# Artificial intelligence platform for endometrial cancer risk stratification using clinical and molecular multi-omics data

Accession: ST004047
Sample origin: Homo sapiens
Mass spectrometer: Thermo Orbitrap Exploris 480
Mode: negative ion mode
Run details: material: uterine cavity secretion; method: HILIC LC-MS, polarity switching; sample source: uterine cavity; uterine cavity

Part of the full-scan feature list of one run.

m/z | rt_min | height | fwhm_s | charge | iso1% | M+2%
866.590 | 1.61 | 4.6e6 | 16 | 1 | 53 | -
722.514 | 1.63 | 4.4e6 | 13 | 1 | 45 | 14
87.009 | 1.65 | 1.2e8 | 2 | - | - | -
131.071 | 1.65 | 4.7e6 | 44 | - | - | -
790.539 | 1.65 | 4.2e6 | 15 | - | - | -
864.576 | 1.66 | 7.2e6 | 14 | 1 | 57 | -
88.012 | 1.68 | 4.9e6 | 5 | - | - | -
87.009 | 1.73 | 1.6e8 | 7 | 1 | 4 | -
122.976 | 1.74 | 2.2e7 | 8 | - | - | -
161.046 | 1.74 | 4.4e6 | 37 | - | - | -
840.575 | 1.79 | 1.2e7 | 17 | 1 | 54 | -
766.539 | 1.79 | 7.3e6 | 17 | 1 | 42 | -
868.568 | 1.79 | 4.6e6 | 15 | 1 | 52 | -
88.012 | 1.82 | 4.6e6 | 5 | - | - | -
87.009 | 1.92 | 1.3e8 | 10 | 1 | 4 | -
122.976 | 1.92 | 1.9e7 | 11 | - | - | -
842.591 | 1.99 | 6.5e6 | 17 | 1 | 50 | -
88.012 | 2.01 | 4.6e6 | 9 | - | - | -
129.056 | 2.02 | 6.8e6 | 19 | - | - | -
242.176 | 2.06 | 9.8e6 | 10 | 1 | 16 | -
224.023 | 2.08 | 8.3e6 | 36 | 1 | 8 | 7
121.029 | 2.08 | 5.5e6 | 10 | - | - | -
122.976 | 2.09 | 1.7e7 | 4 | - | - | -
113.024 | 2.09 | 5.9e6 | 7 | 1 | 7 | -
113.024 | 2.12 | 5.6e6 | 3 | 1 | 7 | -
122.976 | 2.13 | 1.7e7 | 3 | - | - | -
141.017 | 2.13 | 6.1e6 | 28 | - | - | -
87.009 | 2.14 | 9.5e7 | 3 | - | - | -
89.024 | 2.15 | 8.2e6 | 13 | - | - | -
816.575 | 2.16 | 1.9e7 | 11 | 1 | 49 | -
742.539 | 2.16 | 1.2e7 | 16 | 1 | 43 | 29
117.056 | 2.17 | 1.2e7 | 4 | - | - | -
117.056 | 2.22 | 2.0e7 | 3 | 1 | 6 | -
113.024 | 2.23 | 5.0e6 | 3 | - | - | -
122.976 | 2.25 | 1.4e7 | 15 | - | - | -
87.009 | 2.26 | 5.0e7 | 4 | - | - | -
92.928 | 2.27 | 8.7e6 | 3 | - | - | -
204.067 | 2.27 | 6.9e6 | 31 | - | - | -
94.925 | 2.27 | 6.2e6 | 3 | - | - | -
792.531 | 2.28 | 9.2e6 | 8 | 1 | 47 | 41
181.000 | 2.32 | 9.9e6 | 34 | 1 | 6 | 19
331.130 | 2.32 | 9.5e6 | 34 | 1 | 19 | -
228.028 | 2.32 | 8.8e6 | 32 | 1 | 8 | 35
445.332 | 2.32 | 5.8e6 | 11 | - | - | -
467.374 | 2.33 | 5.6e6 | 9 | 1 | 30 | 5
92.928 | 2.36 | 2.3e7 | 5 | - | - | -
94.925 | 2.36 | 1.6e7 | 5 | - | - | -
593.479 | 2.36 | 5.4e6 | 17 | 1 | 45 | -
108.902 | 2.37 | 5.2e6 | 18 | - | - | -
517.390 | 2.37 | 4.4e6 | 15 | 1 | 39 | -
92.928 | 2.40 | 2.4e7 | 5 | - | - | -
353.161 | 2.40 | 6.2e6 | 17 | - | - | -
119.976 | 2.58 | 4.3e6 | 5 | - | - | -
748.528 | 2.59 | 4.9e6 | 11 | 1 | 50 | -
750.543 | 2.59 | 4.5e6 | 11 | 1 | 50 | -
868.562 | 2.62 | 4.9e6 | 10 | 1 | 56 | 60
746.513 | 2.63 | 4.6e6 | 10 | 1 | 46 | -
124.991 | 2.64 | 1.0e7 | 9 | 1 | 3 | 5
828.568 | 2.64 | 4.2e6 | 10 | 1 | 56 | 43
792.555 | 2.65 | 8.3e6 | 7 | 1 | 48 | -
119.976 | 2.65 | 4.2e6 | 12 | - | - | -
840.531 | 2.66 | 2.1e7 | 8 | 1 | 52 | -
842.543 | 2.66 | 1.6e7 | 9 | 1 | 45 | -
844.562 | 2.66 | 1.4e7 | 9 | 1 | 47 | 41
794.571 | 2.66 | 8.4e6 | 8 | 1 | 43 | 21
122.976 | 2.66 | 6.2e6 | 12 | - | - | -
790.539 | 2.67 | 1.4e7 | 8 | 1 | 47 | -
722.513 | 2.67 | 5.6e6 | 9 | 1 | 47 | 14
764.523 | 2.68 | 5.5e6 | 9 | 1 | 42 | -
816.531 | 2.69 | 3.9e7 | 8 | 1 | 49 | -
766.539 | 2.69 | 2.9e7 | 8 | 1 | 45 | -
818.540 | 2.70 | 2.2e7 | 10 | - | - | -
124.991 | 2.70 | 9.2e6 | 17 | - | - | -
768.553 | 2.74 | 1.3e7 | 9 | 1 | 48 | -
819.544 | 2.74 | 9.1e6 | 9 | - | - | -
279.039 | 2.75 | 3.9e8 | 10 | 1 | 10 | 32
243.062 | 2.75 | 1.4e8 | 10 | 1 | 11 | 1
111.020 | 2.75 | 1.7e7 | 7 | - | - | -
820.559 | 2.75 | 1.2e7 | 8 | 1 | 42 | 38
770.569 | 2.75 | 8.0e6 | 9 | - | - | -
110.025 | 2.75 | 7.6e6 | 6 | - | - | -
200.056 | 2.76 | 5.7e6 | 10 | - | - | -
110.025 | 2.77 | 8.0e6 | 5 | - | - | -
792.530 | 2.79 | 4.4e7 | 7 | 1 | 46 | 47
742.539 | 2.79 | 3.7e7 | 7 | 1 | 44 | -
126.905 | 2.81 | 4.6e6 | 9 | - | - | -
89.024 | 2.89 | 5.9e6 | 5 | - | - | -
281.054 | 2.92 | 4.5e6 | 8 | 1 | 12 | 35
135.031 | 2.94 | 1.3e8 | 7 | 1 | 5 | -
92.928 | 2.94 | 2.4e7 | 9 | - | - | -
94.925 | 2.94 | 1.7e7 | 10 | - | - | -
329.233 | 2.96 | 8.0e6 | 9 | 1 | 19 | -
122.976 | 2.96 | 7.8e6 | 5 | - | - | -
226.012 | 2.96 | 5.4e6 | 13 | - | - | -
108.902 | 2.97 | 4.3e6 | 9 | - | - | -
92.928 | 2.98 | 2.5e7 | 7 | - | - | -
126.905 | 2.98 | 1.9e7 | 5 | - | - | -
302.066 | 2.99 | 8.0e8 | 9 | 1 | 10 | 33
134.047 | 2.99 | 2.2e7 | 7 | - | - | -
204.066 | 2.99 | 2.1e7 | 7 | - | - | -
489.358 | 2.99 | 4.7e6 | 8 | - | - | -
89.024 | 3.01 | 7.7e6 | 8 | - | - | -
94.925 | 3.02 | 1.7e7 | 9 | - | - | -
327.181 | 3.02 | 9.0e6 | 9 | 1 | 21 | -
108.902 | 3.02 | 4.3e6 | 7 | - | - | -
537.416 | 3.05 | 6.6e6 | 15 | - | - | -
331.130 | 3.06 | 1.4e7 | 9 | 1 | 18 | 3
353.160 | 3.08 | 2.9e7 | 7 | 1 | 19 | 3
126.905 | 3.09 | 3.4e7 | 3 | - | - | -
102.020 | 3.10 | 4.4e6 | 11 | - | - | -
89.024 | 3.11 | 9.0e6 | 8 | - | - | -
236.093 | 3.12 | 2.5e7 | 7 | 1 | 13 | -
329.190 | 3.12 | 7.0e6 | 6 | 1 | 15 | 4
267.124 | 3.13 | 8.1e6 | 7 | 1 | 15 | -
102.020 | 3.14 | 4.2e6 | 5 | - | - | -
192.066 | 3.16 | 2.7e7 | 3 | 1 | 12 | -
152.002 | 3.17 | 8.7e8 | 3 | 1 | 3 | 5
166.018 | 3.17 | 8.0e7 | 3 | 1 | 4 | 4
202.108 | 3.17 | 5.0e7 | 4 | 1 | 9 | -
196.028 | 3.17 | 2.2e7 | 3 | 1 | 6 | -
289.011 | 3.17 | 1.6e7 | 5 | 1 | 13 | 9
333.001 | 3.17 | 1.4e7 | 4 | 1 | 12 | 10
106.981 | 3.17 | 1.3e7 | 2 | - | - | -
311.223 | 3.17 | 1.2e7 | 5 | 1 | 17 | -
112.023 | 3.17 | 1.1e7 | 4 | - | - | -
375.120 | 3.17 | 1.1e7 | 4 | 1 | 21 | -
153.002 | 3.17 | 6.2e6 | 3 | - | - | -
178.018 | 3.17 | 6.2e6 | 3 | - | - | -
369.155 | 3.17 | 6.1e6 | 5 | 1 | 20 | -
148.077 | 3.17 | 5.9e6 | 3 | 1 | 10 | -
249.098 | 3.17 | 5.7e6 | 3 | 1 | 14 | -
209.961 | 3.17 | 5.1e6 | 3 | - | - | -
321.037 | 3.17 | 4.8e6 | 5 | 1 | 24 | -
134.895 | 3.18 | 3.3e7 | 4 | - | - | -
136.892 | 3.18 | 1.1e7 | 4 | - | - | -
213.017 | 3.18 | 1.1e7 | 28 | - | - | -
137.036 | 3.18 | 7.0e6 | 3 | - | - | -
108.902 | 3.18 | 7.0e6 | 9 | - | - | -
110.899 | 3.18 | 5.5e6 | 7 | - | - | -
92.928 | 3.19 | 2.5e7 | 9 | - | - | -
94.925 | 3.19 | 2.0e7 | 7 | - | - | -
122.976 | 3.19 | 8.5e6 | 11 | - | - | -
116.928 | 3.20 | 6.7e6 | 9 | - | - | -
126.905 | 3.21 | 1.9e7 | 5 | - | - | -
157.037 | 3.21 | 1.1e7 | 7 | 1 | 5 | -
188.035 | 3.21 | 9.0e6 | 7 | 1 | 12 | -
144.045 | 3.21 | 5.1e6 | 7 | 1 | 10 | -
220.065 | 3.25 | 8.9e6 | 7 | 1 | 11 | 5
103.040 | 3.27 | 1.6e8 | 6 | 1 | 4 | 1
134.047 | 3.27 | 9.5e6 | 7 | - | - | -
181.051 | 3.29 | 6.0e7 | 7 | 1 | 10 | 1
300.039 | 3.31 | 2.2e7 | 12 | - | - | -
129.019 | 3.32 | 7.4e6 | 9 | 1 | 7 | -
116.929 | 3.32 | 5.4e6 | 15 | - | - | -
510.253 | 3.33 | 4.7e6 | 5 | 1 | 43 | -
134.047 | 3.34 | 9.0e6 | 16 | - | - | -
181.029 | 3.34 | 8.6e6 | 7 | 1 | 5 | -
126.905 | 3.36 | 1.5e7 | 11 | - | - | -
158.082 | 3.36 | 7.4e6 | 7 | 1 | 10 | -
115.004 | 3.37 | 4.8e6 | 15 | - | - | -
153.067 | 3.38 | 6.2e6 | 7 | 1 | 8 | -
178.051 | 3.40 | 7.7e6 | 7 | 1 | 9 | -
188.093 | 3.44 | 1.4e7 | 6 | 1 | 8 | -
139.985 | 3.44 | 8.5e6 | 7 | - | - | -
176.039 | 3.44 | 7.1e6 | 6 | 1 | 8 | 4
208.065 | 3.44 | 5.1e6 | 7 | 1 | 10 | 7
87.009 | 3.44 | 4.9e6 | 25 | 1 | 5 | -
685.528 | 3.47 | 5.0e6 | 5 | 1 | 44 | -
462.299 | 3.49 | 5.7e6 | 4 | 1 | 28 | -
530.302 | 3.49 | 5.6e6 | 12 | 1 | 29 | 35
141.017 | 3.50 | 7.9e6 | 12 | - | - | -
89.024 | 3.52 | 9.9e6 | 24 | - | - | -
239.092 | 3.53 | 3.1e7 | 10 | 1 | 13 | 2
436.283 | 3.53 | 1.5e7 | 4 | 1 | 20 | -
195.103 | 3.53 | 1.0e7 | 10 | 1 | 13 | -
141.017 | 3.53 | 8.2e6 | 13 | 1 | 6 | -
885.549 | 3.54 | 1.9e7 | 5 | 1 | 53 | 17
508.341 | 3.54 | 1.5e7 | 4 | 1 | 26 | -
834.528 | 3.54 | 9.3e6 | 5 | 1 | 56 | -
190.054 | 3.54 | 8.2e6 | 6 | 1 | 9 | 6
810.528 | 3.54 | 7.3e6 | 5 | 1 | 50 | -
883.533 | 3.54 | 6.8e6 | 5 | 1 | 55 | -
857.518 | 3.55 | 6.1e6 | 6 | 1 | 54 | -
464.315 | 3.58 | 1.5e7 | 5 | 1 | 26 | -
98.025 | 3.59 | 4.5e7 | 38 | - | - | -
223.082 | 3.59 | 2.5e7 | 8 | 1 | 9 | -
163.061 | 3.59 | 1.6e7 | 8 | 1 | 7 | -
126.905 | 3.59 | 1.5e7 | 3 | - | - | -
199.038 | 3.59 | 1.4e7 | 8 | 1 | 6 | 32
138.056 | 3.59 | 9.4e6 | 6 | 1 | 9 | -
462.299 | 3.60 | 1.1e7 | 5 | 1 | 22 | -
89.024 | 3.62 | 9.7e6 | 7 | - | - | -
436.283 | 3.63 | 2.7e7 | 5 | 1 | 22 | 4
300.067 | 3.63 | 5.6e6 | 15 | - | - | -
101.024 | 3.64 | 4.2e6 | 15 | - | - | -
508.341 | 3.65 | 2.3e7 | 5 | 1 | 30 | 6
582.377 | 3.65 | 2.0e7 | 5 | 1 | 30 | 7
244.083 | 3.65 | 7.6e6 | 16 | - | - | -
283.264 | 3.65 | 5.6e6 | 13 | 1 | 19 | -
298.070 | 3.66 | 1.7e7 | 17 | 1 | 13 | -
506.325 | 3.66 | 1.4e7 | 5 | 1 | 29 | -
580.362 | 3.66 | 1.2e7 | 5 | 1 | 32 | -
528.309 | 3.66 | 5.6e6 | 9 | 1 | 30 | 78
101.024 | 3.66 | 4.4e6 | 3 | 1 | 6 | -
504.309 | 3.69 | 1.0e7 | 5 | 1 | 26 | -
578.346 | 3.69 | 8.6e6 | 5 | 1 | 40 | -
255.233 | 3.71 | 1.1e7 | 32 | 1 | 19 | -
480.309 | 3.72 | 8.2e7 | 6 | 1 | 24 | 4
554.346 | 3.72 | 5.0e7 | 5 | 1 | 27 | 6
500.278 | 3.72 | 3.4e7 | 5 | 1 | 28 | -
524.278 | 3.72 | 1.4e7 | 5 | 1 | 30 | -
526.294 | 3.72 | 5.4e6 | 5 | 1 | 32 | -
151.026 | 3.73 | 2.3e7 | 7 | 1 | 6 | 1
478.294 | 3.75 | 3.4e7 | 5 | 1 | 26 | -
476.278 | 3.78 | 1.5e7 | 5 | 1 | 25 | -
452.278 | 3.79 | 2.1e7 | 5 | 1 | 24 | 4
313.119 | 3.79 | 4.8e6 | 11 | 1 | 20 | -
448.307 | 3.83 | 7.9e6 | 8 | 1 | 28 | 5
89.024 | 3.86 | 1.6e7 | 13 | 1 | 10 | -
267.073 | 3.90 | 7.9e7 | 7 | 1 | 11 | 1
89.024 | 3.91 | 3.4e8 | 2 | 1 | 0 | 1
90.028 | 3.92 | 2.4e7 | 3 | - | - | -
89.024 | 3.94 | 1.0e9 | 3 | 1 | 0 | 1
87.009 | 3.95 | 5.3e6 | 8 | - | - | -
90.028 | 3.96 | 3.6e7 | 7 | 1 | 1 | -
89.024 | 3.97 | 1.0e9 | 5 | 1 | 0 | 1
221.012 | 3.97 | 4.6e7 | 8 | 1 | 5 | 3
187.042 | 3.97 | 1.8e7 | 8 | 1 | 7 | -
201.038 | 3.97 | 1.6e7 | 9 | 1 | 7 | 2
293.033 | 3.97 | 1.1e7 | 5 | 1 | 11 | 3
89.028 | 4.01 | 6.8e6 | 7 | - | - | -
263.104 | 4.04 | 6.4e6 | 5 | 1 | 13 | -
241.119 | 4.04 | 6.2e6 | 6 | 1 | 13 | -
98.025 | 4.06 | 1.0e7 | 34 | - | - | -
132.012 | 4.06 | 7.8e6 | 6 | 1 | 5 | 5
90.028 | 4.11 | 5.0e6 | 3 | - | - | -
90.028 | 4.15 | 4.2e6 | 5 | - | - | -
189.040 | 4.16 | 1.6e7 | 6 | 1 | 9 | 1
103.040 | 4.17 | 2.0e7 | 8 | 1 | 5 | 1
126.905 | 4.21 | 5.9e6 | 3 | - | - | -
141.017 | 4.26 | 5.7e6 | 11 | - | - | -
101.024 | 4.26 | 5.1e6 | 6 | - | - | -
325.089 | 4.28 | 4.3e6 | 36 | 1 | 12 | 3
141.017 | 4.30 | 5.7e6 | 5 | - | - | -
101.024 | 4.34 | 6.0e6 | 5 | - | - | -
89.024 | 4.36 | 4.9e7 | 9 | 1 | 0 | -
227.104 | 4.37 | 4.2e6 | 6 | 1 | 9 | -
619.289 | 4.38 | 7.6e6 | 5 | 1 | 34 | -
599.320 | 4.40 | 7.7e6 | 5 | 1 | 31 | 7
101.024 | 4.45 | 6.5e6 | 15 | - | - | -
141.017 | 4.54 | 6.6e6 | 18 | - | - | -
130.051 | 4.56 | 4.3e6 | 6 | 1 | 5 | -
256.059 | 4.60 | 8.5e6 | 11 | 1 | 8 | 34
164.072 | 4.62 | 1.5e8 | 6 | 1 | 10 | -
147.045 | 4.62 | 1.5e7 | 6 | 1 | 10 | -
101.024 | 4.63 | 5.4e6 | 11 | - | - | -
203.083 | 4.64 | 3.5e7 | 6 | 1 | 13 | 1
190.051 | 4.68 | 4.8e6 | 7 | - | - | -
89.024 | 4.71 | 2.9e7 | 7 | - | - | -
282.084 | 4.72 | 1.1e7 | 7 | 1 | 10 | 2
631.241 | 4.73 | 9.9e6 | 5 | 1 | 34 | 8
283.164 | 4.73 | 4.2e6 | 6 | 1 | 14 | -
130.087 | 4.74 | 2.3e8 | 7 | 1 | 0 | -
131.091 | 4.74 | 1.5e7 | 7 | 1 | 2 | -
212.090 | 4.74 | 5.1e6 | 7 | 1 | 9 | -
218.103 | 4.78 | 1.6e7 | 5 | 1 | 9 | 1
160.062 | 4.78 | 4.5e6 | 6 | 1 | 6 | -
141.017 | 4.81 | 6.7e6 | 17 | - | - | -
126.905 | 4.82 | 6.9e6 | 3 | - | - | -
89.024 | 4.87 | 2.6e7 | 16 | - | - | -
182.032 | 4.88 | 4.0e7 | 7 | 1 | 6 | 1
139.026 | 4.88 | 1.3e7 | 7 | 1 | 4 | 1
165.005 | 4.88 | 7.2e6 | 4 | 1 | 5 | -
146.046 | 4.92 | 4.4e6 | 6 | 1 | 6 | -
126.905 | 4.98 | 8.2e6 | 3 | - | - | -
141.017 | 4.98 | 7.3e6 | 11 | - | - | -
148.044 | 5.04 | 9.9e6 | 7 | 1 | 6 | 4
187.109 | 5.05 | 4.2e6 | 6 | 1 | 9 | -
229.144 | 5.07 | 4.6e6 | 6 | 1 | 13 | -
126.905 | 5.08 | 6.0e6 | 5 | - | - | -
89.024 | 5.14 | 2.6e7 | 40 | - | - | -
141.017 | 5.15 | 7.2e6 | 9 | 1 | 5 | -
199.072 | 5.15 | 4.4e6 | 6 | 1 | 10 | -
882.868 | 5.16 | 5.2e7 | 4 | 1 | 22 | 5
855.849 | 5.16 | 4.7e7 | 4 | 1 | 22 | 36
819.872 | 5.16 | 3.5e7 | 4 | 1 | 21 | 4
1002.911 | 5.16 | 1.5e7 | 4 | 1 | 27 | 7
879.893 | 5.17 | 1.7e7 | 5 | 1 | 24 | 5
1005.901 | 5.17 | 1.6e7 | 3 | 1 | 26 | 6
948.915 | 5.18 | 4.4e7 | 3 | 1 | 27 | 7
185.022 | 5.18 | 9.8e6 | 6 | - | - | -
105.019 | 5.18 | 4.9e6 | 4 | - | - | -
944.887 | 5.19 | 2.3e8 | 5 | 1 | 25 | 9
128.035 | 5.20 | 1.6e8 | 6 | 1 | 5 | 1
105.019 | 5.25 | 5.8e6 | 7 | 1 | 4 | -
146.046 | 5.25 | 4.8e6 | 7 | - | - | -
125.011 | 5.26 | 6.3e6 | 11 | - | - | -
124.007 | 5.27 | 2.7e8 | 11 | 1 | 0 | 4
79.957 | 5.27 | 1.5e7 | 10 | - | - | -
249.022 | 5.27 | 4.7e6 | 7 | - | - | -
271.004 | 5.32 | 1.0e7 | 14 | 1 | 5 | 10
105.019 | 5.33 | 4.6e6 | 5 | - | - | -
132.030 | 5.33 | 4.5e6 | 5 | 1 | 6 | -
180.066 | 5.34 | 5.9e7 | 6 | 1 | 10 | 1
116.072 | 5.35 | 1.3e8 | 7 | 1 | 5 | -
126.003 | 5.35 | 6.9e6 | 7 | - | - | -
237.091 | 5.37 | 9.8e6 | 5 | 1 | 9 | 4
104.989 | 5.37 | 5.3e6 | 7 | - | - | -
135.030 | 5.39 | 4.2e7 | 10 | 1 | 5 | -
215.033 | 5.42 | 9.2e6 | 10 | 1 | 6 | 35
255.087 | 5.43 | 2.2e7 | 5 | 1 | 13 | 1
855.849 | 5.43 | 1.2e7 | 8 | 1 | 22 | 33
211.098 | 5.43 | 6.1e6 | 5 | 1 | 12 | -
173.057 | 5.46 | 1.2e7 | 5 | 1 | 7 | 1
367.105 | 5.47 | 4.9e6 | 11 | 1 | 15 | 4
182.057 | 5.52 | 1.3e7 | 6 | 1 | 9 | -
165.040 | 5.53 | 1.6e7 | 7 | 1 | 6 | 2
114.056 | 5.56 | 4.5e7 | 7 | 1 | 5 | -
179.056 | 5.57 | 2.4e7 | 10 | 1 | 7 | -
167.021 | 5.59 | 2.1e7 | 6 | 1 | 6 | 1
75.009 | 5.59 | 5.9e6 | 13 | 1 | 2 | -
135.030 | 5.62 | 7.6e7 | 11 | - | - | -
293.049 | 5.63 | 4.9e6 | 7 | 1 | 9 | 3
264.041 | 5.73 | 6.1e6 | 6 | 1 | 6 | 5
89.024 | 5.76 | 1.5e7 | 13 | - | - | -
245.043 | 5.90 | 8.8e6 | 5 | 1 | 7 | 2
165.005 | 5.90 | 5.6e6 | 5 | 1 | 5 | -
290.020 | 5.90 | 4.3e6 | 5 | 1 | 8 | 5
195.051 | 5.94 | 1.9e7 | 11 | 1 | 6 | 2
126.905 | 5.98 | 2.0e7 | 3 | - | - | -
156.991 | 6.03 | 3.4e7 | 21 | 1 | 4 | 8
165.040 | 6.03 | 7.4e6 | 9 | 1 | 6 | -
88.040 | 6.04 | 8.4e6 | 2 | - | - | -
286.060 | 6.07 | 9.6e6 | 5 | 1 | 9 | 4
166.018 | 6.07 | 4.4e6 | 5 | 1 | 5 | 6
89.024 | 6.09 | 1.5e7 | 16 | - | - | -
74.025 | 6.12 | 6.9e6 | 2 | - | - | -
88.040 | 6.13 | 5.6e7 | 8 | 1 | 0 | -
118.051 | 6.17 | 4.5e7 | 9 | 1 | 4 | 1
74.025 | 6.17 | 9.6e6 | 11 | 1 | 3 | -
275.065 | 6.18 | 6.5e6 | 7 | 1 | 8 | 7
195.051 | 6.28 | 2.6e7 | 13 | 1 | 7 | 2
308.099 | 6.32 | 4.5e6 | 7 | 1 | 13 | 3
315.041 | 6.37 | 9.4e6 | 8 | 1 | 10 | 2
74.025 | 6.40 | 1.3e7 | 7 | 1 | 3 | -
117.019 | 6.45 | 4.6e7 | 5 | 1 | 4 | 1
73.029 | 6.46 | 9.0e6 | 6 | 1 | 4 | -
329.087 | 6.48 | 1.1e7 | 6 | 1 | 11 | 7
183.018 | 6.48 | 4.9e6 | 7 | 1 | 7 | 7
145.062 | 6.50 | 1.0e8 | 7 | 1 | 5 | -
127.051 | 6.50 | 1.1e7 | 7 | 1 | 5 | -
313.113 | 6.50 | 4.7e6 | 7 | 1 | 11 | 2
128.035 | 6.50 | 4.4e6 | 8 | 1 | 6 | -
147.030 | 6.51 | 4.8e6 | 5 | 1 | 5 | -
74.025 | 6.53 | 5.2e6 | 7 | - | - | -
174.041 | 6.54 | 3.4e7 | 5 | 1 | 6 | -
131.046 | 6.54 | 5.5e6 | 7 | 1 | 4 | -
338.087 | 6.55 | 4.2e6 | 7 | 1 | 11 | 6
154.062 | 6.58 | 1.0e8 | 10 | 1 | 7 | -
104.035 | 6.58 | 1.4e7 | 11 | 1 | 4 | 1
133.014 | 6.63 | 8.7e6 | 4 | 1 | 4 | -
146.046 | 6.67 | 4.5e7 | 5 | 1 | 6 | -
128.035 | 6.67 | 6.5e6 | 3 | - | - | -
102.056 | 6.67 | 5.8e6 | 3 | - | - | -
250.031 | 6.69 | 4.1e7 | 6 | 1 | 9 | 1
168.028 | 6.69 | 4.1e7 | 5 | 1 | 6 | 1
227.065 | 6.69 | 5.4e6 | 5 | - | - | -
236.065 | 6.69 | 4.8e6 | 3 | 1 | 10 | -
332.034 | 6.72 | 2.0e7 | 6 | 1 | 11 | 3
414.037 | 6.72 | 1.7e7 | 5 | 1 | 14 | 3
496.040 | 6.72 | 1.2e7 | 5 | 1 | 15 | -
578.043 | 6.73 | 9.9e6 | 5 | 1 | 18 | -
660.046 | 6.73 | 7.8e6 | 5 | 1 | 23 | -
766.010 | 6.73 | 4.8e6 | 5 | 1 | 20 | -
127.001 | 6.73 | 4.6e6 | 11 | - | - | -
742.048 | 6.73 | 4.4e6 | 5 | 1 | 22 | -
388.029 | 6.75 | 2.6e7 | 17 | - | - | -
797.041 | 6.75 | 1.4e7 | 12 | - | - | -
471.034 | 6.76 | 5.0e6 | 16 | - | - | -
141.010 | 6.76 | 4.2e6 | 12 | - | - | -
236.015 | 6.77 | 8.1e6 | 6 | 1 | 8 | -
141.023 | 6.77 | 4.7e6 | 20 | - | - | -
89.024 | 6.78 | 1.0e7 | 14 | - | - | -
143.021 | 6.78 | 5.4e6 | 18 | - | - | -
318.018 | 6.79 | 4.4e6 | 6 | - | - | -
132.030 | 6.79 | 4.2e6 | 6 | - | - | -
142.020 | 6.82 | 2.8e7 | 22 | 1 | 2 | -
387.026 | 6.83 | 2.3e8 | 17 | - | - | -
551.032 | 6.83 | 9.3e7 | 15 | 1 | 16 | 4
633.035 | 6.83 | 6.3e7 | 15 | 1 | 18 | 4
715.038 | 6.83 | 3.6e7 | 13 | 1 | 22 | 7
738.999 | 6.83 | 3.0e7 | 16 | 1 | 20 | 6
656.996 | 6.83 | 2.5e7 | 18 | 1 | 19 | 6
821.002 | 6.83 | 2.4e7 | 15 | 1 | 21 | 7
903.005 | 6.83 | 1.8e7 | 14 | 1 | 23 | 7
985.007 | 6.83 | 9.8e6 | 14 | 1 | 30 | -
926.966 | 6.83 | 6.1e6 | 16 | 1 | 27 | -
750.979 | 6.83 | 5.3e6 | 15 | - | - | -
1090.972 | 6.83 | 4.4e6 | 15 | - | - | -
305.023 | 6.84 | 1.7e8 | 18 | 1 | 9 | 2
